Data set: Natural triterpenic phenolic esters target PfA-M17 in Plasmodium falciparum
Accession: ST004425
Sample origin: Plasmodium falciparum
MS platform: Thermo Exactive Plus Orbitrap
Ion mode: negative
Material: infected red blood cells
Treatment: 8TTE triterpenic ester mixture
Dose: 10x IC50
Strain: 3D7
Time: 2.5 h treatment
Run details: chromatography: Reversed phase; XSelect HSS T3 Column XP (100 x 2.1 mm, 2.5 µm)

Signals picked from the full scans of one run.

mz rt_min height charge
485.321 18.49 5.1e5 -
319.214 18.50 4.2e5 -
283.237 18.50 7.9e5 1
356.206 18.51 3.1e6 1
285.180 18.51 6.6e5 -
512.357 18.51 4.5e5 -
510.388 18.52 2.2e6 1
581.414 18.52 1.5e6 1
411.321 18.52 7.6e5 1
493.362 18.52 7.5e5 -
569.414 18.52 4.1e5 -
553.420 18.52 3.8e5 -
318.182 18.53 2.1e6 -
511.373 18.53 2.0e6 1
567.471 18.53 2.0e6 1
551.368 18.53 1.1e6 1
583.466 18.53 6.2e5 1
332.222 18.53 5.0e5 -
551.404 18.53 4.6e5 -
371.261 18.53 4.5e5 -
510.342 18.53 4.1e5 -
256.191 18.53 3.9e5 -
547.409 18.54 3.4e6 1
573.405 18.54 3.0e6 1
565.419 18.54 1.7e6 1
572.408 18.54 8.0e5 -
320.179 18.54 6.9e5 -
253.167 18.54 5.7e5 -
539.368 18.55 1.3e6 1
326.213 18.55 8.3e5 1
636.492 18.55 4.8e5 -
523.373 18.56 3.3e6 1
583.430 18.56 2.0e6 1
426.321 18.56 8.8e5 1
331.237 18.56 5.3e5 -
537.388 18.56 4.0e5 -
319.186 18.56 3.9e5 -
266.175 18.57 3.5e6 1
492.331 18.57 1.0e6 1
337.285 18.57 9.1e5 1
292.154 18.57 4.0e5 -
252.196 18.59 1.1e6 1
294.206 18.59 1.1e6 1
479.347 18.60 4.1e5 -
267.170 18.60 3.8e5 -
362.217 18.61 1.3e6 1
529.347 18.61 1.3e6 1
629.267 18.61 5.3e5 2
512.321 18.61 3.9e5 -
525.388 18.62 2.6e6 1
269.186 18.62 1.4e6 1
362.196 18.62 5.4e5 -
495.378 18.62 4.4e5 -
526.336 18.62 3.8e5 -
545.378 18.63 1.8e6 1
471.342 18.63 1.8e6 1
353.279 18.63 1.5e6 1
559.394 18.63 1.4e6 1
542.415 18.63 1.0e6 1
299.196 18.63 9.6e5 -
485.357 18.63 7.3e5 -
512.368 18.63 6.6e5 -
299.149 18.63 6.5e5 -
352.188 18.63 5.5e5 -
517.383 18.63 5.4e5 -
269.222 18.63 5.1e5 -
338.173 18.63 4.4e5 -
512.404 18.63 4.3e5 -
543.399 18.63 4.0e5 -
312.180 18.64 3.8e6 1
455.347 18.64 3.7e6 1
284.149 18.64 3.5e6 1
304.192 18.64 2.6e6 1
369.274 18.64 1.5e6 1
264.159 18.64 9.3e5 -
401.300 18.64 6.2e5 -
348.199 18.64 4.3e5 -
527.440 18.64 3.8e5 -
312.216 18.64 3.7e6 1
365.243 18.64 1.4e6 1
497.430 18.64 1.3e6 1
305.186 18.64 7.9e5 -
292.190 18.64 7.5e5 -
250.144 18.64 4.6e5 -
269.138 18.64 4.4e5 -
456.295 18.65 1.2e6 1
331.222 18.65 9.4e5 -
251.175 18.65 5.9e5 -
390.284 18.65 5.6e5 -
527.404 18.65 3.9e5 -
354.300 18.65 3.7e5 -
334.222 18.66 3.7e6 1
292.175 18.66 1.4e6 -
294.217 18.66 1.1e6 -
434.310 18.66 1.1e6 -
413.300 18.66 1.1e6 1
475.336 18.66 1.1e6 1
469.362 18.66 1.1e6 1
589.477 18.66 9.4e5 1
501.352 18.66 7.7e5 1
409.342 18.66 6.8e5 -
271.154 18.66 4.2e5 -
547.394 18.66 3.9e5 -
474.352 18.67 2.5e6 1
252.159 18.67 2.3e6 1
328.175 18.67 1.5e6 1
267.159 18.67 1.1e6 -
291.170 18.67 1.0e6 -
462.305 18.67 7.0e5 -
374.253 18.67 6.9e5 -
619.451 18.67 6.2e5 -
547.430 18.67 5.7e5 -
474.305 18.67 5.4e5 -
406.279 18.67 5.0e5 -
461.358 18.67 4.3e5 -
260.164 18.67 4.2e5 -
251.139 18.67 4.1e5 -
493.347 18.67 3.8e5 -
385.305 18.68 1.3e6 1
444.294 18.68 9.4e5 -
457.326 18.68 8.2e5 -
303.191 18.68 7.5e5 -
268.227 18.68 4.6e5 -
416.300 18.68 4.1e5 -
357.274 18.69 2.2e6 1
304.175 18.69 1.4e6 -
423.321 18.69 6.3e5 -
255.159 18.69 4.7e5 -
380.279 18.69 3.8e5 -
424.305 18.70 3.5e6 1
470.321 18.70 2.8e6 1
426.321 18.70 2.5e6 1
425.337 18.70 1.9e6 1
382.258 18.70 1.7e6 -
422.289 18.70 1.6e6 1
527.368 18.70 1.6e6 1
439.352 18.70 1.5e6 1
521.357 18.70 1.4e6 1
439.316 18.70 1.3e6 1
305.172 18.70 1.2e6 -
384.274 18.70 1.0e6 -
484.337 18.70 1.0e6 -
451.316 18.70 9.8e5 1
386.253 18.70 9.5e5 -
515.368 18.70 9.3e5 1
457.399 18.70 8.1e5 -
356.279 18.70 7.8e5 -
453.331 18.70 6.9e5 -
396.273 18.70 6.3e5 -
476.321 18.70 6.2e5 -
551.440 18.70 6.1e5 -
436.305 18.70 5.4e5 -
467.383 18.70 5.2e5 -
317.195 18.70 4.3e5 -
408.273 18.70 4.0e5 -
414.248 18.70 3.9e5 -
638.545 18.70 3.9e5 -
425.300 18.70 3.9e5 -
309.180 18.70 3.8e5 -
513.316 18.70 3.8e5 -
481.326 18.71 3.8e6 1
352.248 18.71 3.4e6 1
346.222 18.71 3.1e6 1
441.331 18.71 2.0e6 1
428.299 18.71 2.0e6 1
467.310 18.71 1.8e6 1
469.326 18.71 1.7e6 -
412.305 18.71 1.6e6 1
540.399 18.71 1.2e6 1
531.399 18.71 1.2e6 1
410.289 18.71 1.2e6 1
442.315 18.71 8.9e5 1
315.179 18.71 8.6e5 -
483.342 18.71 8.2e5 -
438.284 18.71 7.1e5 -
505.326 18.71 7.0e5 -
539.477 18.71 6.9e5 -
464.311 18.71 6.8e5 -
346.183 18.71 6.6e5 -
536.368 18.71 6.1e5 -
427.315 18.71 6.0e5 -
440.300 18.71 6.0e5 -
545.451 18.71 5.9e5 -
394.294 18.71 5.7e5 -
465.367 18.71 5.0e5 -
468.342 18.71 4.9e5 -
556.394 18.71 4.9e5 -
301.183 18.71 4.9e5 -
398.253 18.71 4.8e5 -
463.352 18.71 4.8e5 -
314.151 18.71 4.6e5 -
298.192 18.71 4.4e5 -
363.227 18.71 4.0e5 -
438.104 18.71 3.8e5 -
519.341 18.72 2.6e6 1
557.378 18.72 2.2e6 1
458.310 18.72 2.1e6 1
498.353 18.72 1.2e6 1
328.248 18.72 6.2e5 -
254.211 18.72 5.9e5 -
